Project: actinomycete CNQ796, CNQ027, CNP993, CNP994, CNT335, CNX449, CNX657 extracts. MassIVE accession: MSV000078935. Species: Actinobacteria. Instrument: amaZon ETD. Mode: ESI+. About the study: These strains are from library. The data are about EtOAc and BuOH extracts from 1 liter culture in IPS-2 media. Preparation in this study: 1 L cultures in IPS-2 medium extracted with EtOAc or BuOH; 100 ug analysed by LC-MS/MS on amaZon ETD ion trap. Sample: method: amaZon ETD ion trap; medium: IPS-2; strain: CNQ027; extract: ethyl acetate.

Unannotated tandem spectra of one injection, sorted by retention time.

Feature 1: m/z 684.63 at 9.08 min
485.25 8.2
486.23 2.1
569.33 3.7
611.28 2.9
641.36 100.0
641.67 10.6
642.31 32.7
642.57 4.4
643.36 7.6

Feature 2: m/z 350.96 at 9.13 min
189.34 4.5
231.25 3.0
232.06 3.3
233.15 3.6
242.63 2.9
251.23 3.7
259.27 2.8
273.14 2.8
284.23 13.8
284.67 3.3
286.13 2.6
287.22 2.7
293.19 9.1
293.67 3.1
305.66 27.9
306.16 12.9
309.12 3.6
311.16 9.7
314.64 15.2
315.16 14.8
316.18 5.2
320.21 4.0
327.14 3.1
329.34 100.0
329.64 9.5
330.29 5.7
330.95 4.2
331.33 2.6
332.22 5.6
333.01 5.3
333.97 4.2
335.62 3.4
341.70 11.6
342.17 18.4
342.67 3.6
343.13 4.2

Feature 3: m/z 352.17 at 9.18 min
145.46 2.3
221.10 2.5
231.31 2.9
245.29 2.4
273.30 2.2
284.15 12.7
285.01 5.6
286.17 4.3
293.18 2.5
293.62 3.7
305.65 23.1
306.15 13.5
306.72 5.0
307.18 3.2
307.66 4.8
308.21 2.6
311.13 13.9
314.72 25.5
315.12 16.6
315.67 6.9
320.12 3.0
329.31 100.0
329.60 11.7
330.28 25.0
330.51 2.7
331.22 5.5
332.48 3.4
333.05 6.7
334.10 5.4
334.99 5.4
335.33 2.9
335.93 2.4
338.94 3.5
341.68 21.2
342.19 6.0
342.67 7.7

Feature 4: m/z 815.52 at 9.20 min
269.01 13.1
270.96 6.2
272.91 7.4
285.10 18.7
299.10 31.1
325.05 8.6
345.04 9.9
355.04 100.0
356.10 19.3
357.03 6.6
359.04 6.6
429.11 20.9
447.26 6.0
503.08 8.7
504.07 6.9
563.76 5.7
601.16 8.1
601.99 5.9
603.13 3.8
638.88 7.6
673.32 6.1
675.01 7.7
682.38 4.1
683.34 4.3
688.01 4.2
698.22 3.8
715.36 7.6
716.26 6.0
739.01 4.5
742.14 10.0
761.13 9.1
772.29 5.0
778.95 4.5
779.94 4.2
789.95 4.3
795.79 8.6

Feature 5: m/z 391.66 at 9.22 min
126.46 3.0
138.22 3.2
149.33 7.1
167.19 4.1
190.24 11.4
204.16 19.8
261.22 2.5
279.24 7.9
283.26 13.2
284.06 3.7
301.21 2.7
321.02 3.0
333.11 35.5
333.59 2.4
334.15 5.3
339.13 2.4
344.08 3.5
347.24 2.6
348.05 3.0
349.05 2.4
349.93 2.7
355.08 2.4
358.33 3.7
359.19 100.0
360.21 14.6
361.34 3.7
362.08 5.8
368.92 2.6
372.12 3.9
373.04 2.7
374.13 3.4
375.17 8.6
376.07 3.4
377.27 15.6
378.02 2.4
383.30 2.5

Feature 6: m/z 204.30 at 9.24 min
124.51 7.3
127.46 5.0
127.65 2.7
138.26 3.3
144.13 2.7
149.38 3.5
153.38 2.9
159.27 2.4
161.37 3.1
162.30 17.9
167.39 4.0
168.26 2.8
171.17 2.9
173.17 23.7
174.63 2.0
175.35 8.2
177.28 5.8
180.17 11.9
180.43 2.4
181.02 5.8
185.31 11.3
186.19 9.0
187.11 100.0
188.10 7.3
189.16 9.1
204.13 4.0

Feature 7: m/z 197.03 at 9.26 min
111.99 2.8
119.34 13.9
120.87 5.7
136.37 26.3
141.31 34.1
149.88 11.9
153.46 35.7
154.20 14.2
155.14 23.8
156.34 35.6
157.08 9.1
158.11 18.2
159.17 24.2
161.34 25.2
162.26 12.9
167.36 27.3
168.38 36.7
169.33 20.8
170.00 6.4
174.14 6.0
175.12 3.8
177.47 21.2
178.29 100.0
178.63 11.9
179.35 22.6
179.96 22.0
182.12 2.4
185.26 11.6
189.13 20.2
195.50 16.5

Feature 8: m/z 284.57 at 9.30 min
111.73 8.2
119.13 9.8
130.52 29.4
153.36 37.9
159.53 7.8
170.30 21.4
171.35 11.0
177.23 18.0
181.29 15.6
187.29 16.2
199.29 8.8
205.26 11.1
207.21 30.5
215.39 16.5
221.19 7.6
223.19 13.7
226.18 12.9
227.26 9.5
229.30 15.2
237.16 20.1
239.07 30.6
240.14 11.6
242.14 16.6
243.20 25.1
247.14 39.8
248.06 15.8
256.12 7.5
257.17 12.9
259.95 21.8
262.54 8.4
265.31 100.0
265.51 7.6
266.16 39.9
266.41 12.1
267.27 42.8
268.02 41.0

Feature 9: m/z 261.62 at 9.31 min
136.35 55.2
141.51 6.0
147.23 6.5
151.24 6.3
155.39 12.7
160.26 10.1
185.17 6.8
188.13 14.1
190.34 6.4
195.33 7.0
198.92 8.8
201.29 12.8
203.20 5.8
205.05 8.7
207.63 7.6
217.24 26.2
218.22 5.8
219.17 21.3
222.01 11.1
225.38 11.0
226.89 8.2
229.25 8.6
230.04 9.5
232.08 12.4
233.21 76.5
234.17 18.3
237.03 9.6
242.08 56.1
242.40 6.9
243.10 100.0
244.18 61.3
245.15 27.9
245.55 8.7
246.04 10.0
257.38 7.5
259.94 7.0

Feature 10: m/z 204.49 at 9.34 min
121.51 5.9
127.36 6.5
141.38 2.8
145.00 2.8
145.47 2.6
147.46 3.3
159.20 2.4
161.26 6.1
162.30 13.3
163.24 7.2
163.89 4.1
166.50 4.1
167.34 8.0
171.76 2.6
173.14 39.6
174.21 2.3
180.13 17.1
182.22 2.6
185.22 21.2
186.16 20.2
186.40 7.7
187.12 100.0
187.38 13.2
188.20 7.2
189.16 3.8
190.30 3.9
191.18 2.1
195.25 4.5
199.29 3.9
200.63 5.0

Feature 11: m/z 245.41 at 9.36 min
120.53 31.7
120.77 3.8
129.28 2.8
131.34 3.7
143.27 2.5
162.18 2.5
172.35 9.5
175.38 5.2
177.18 3.9
181.38 11.6
183.20 2.7
185.26 2.7
186.26 3.7
188.29 2.6
189.29 5.7
195.76 6.9
199.13 3.5
200.18 6.1
201.15 6.8
203.12 6.0
205.26 3.0
212.11 6.5
213.23 3.0
214.14 3.4
216.16 5.6
217.22 100.0
218.25 2.6
219.15 2.6
223.25 3.2
224.54 3.1
226.06 20.9
226.40 4.2
227.11 17.8
228.30 10.7
229.20 6.4
230.05 3.9

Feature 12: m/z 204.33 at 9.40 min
107.43 3.2
126.26 3.2
127.47 5.4
131.38 3.2
132.63 5.9
137.26 3.1
141.51 3.4
159.41 5.9
160.31 5.5
161.43 5.3
162.24 10.8
163.21 3.8
167.13 12.0
173.07 26.6
173.32 13.8
175.20 4.6
180.05 15.2
181.23 4.5
185.19 29.0
186.14 12.0
187.13 100.0
188.10 10.3
188.56 4.3
189.27 8.7
189.52 4.3
190.99 2.7
192.00 5.2
192.88 2.3
194.13 2.9
202.63 3.4
204.13 5.1
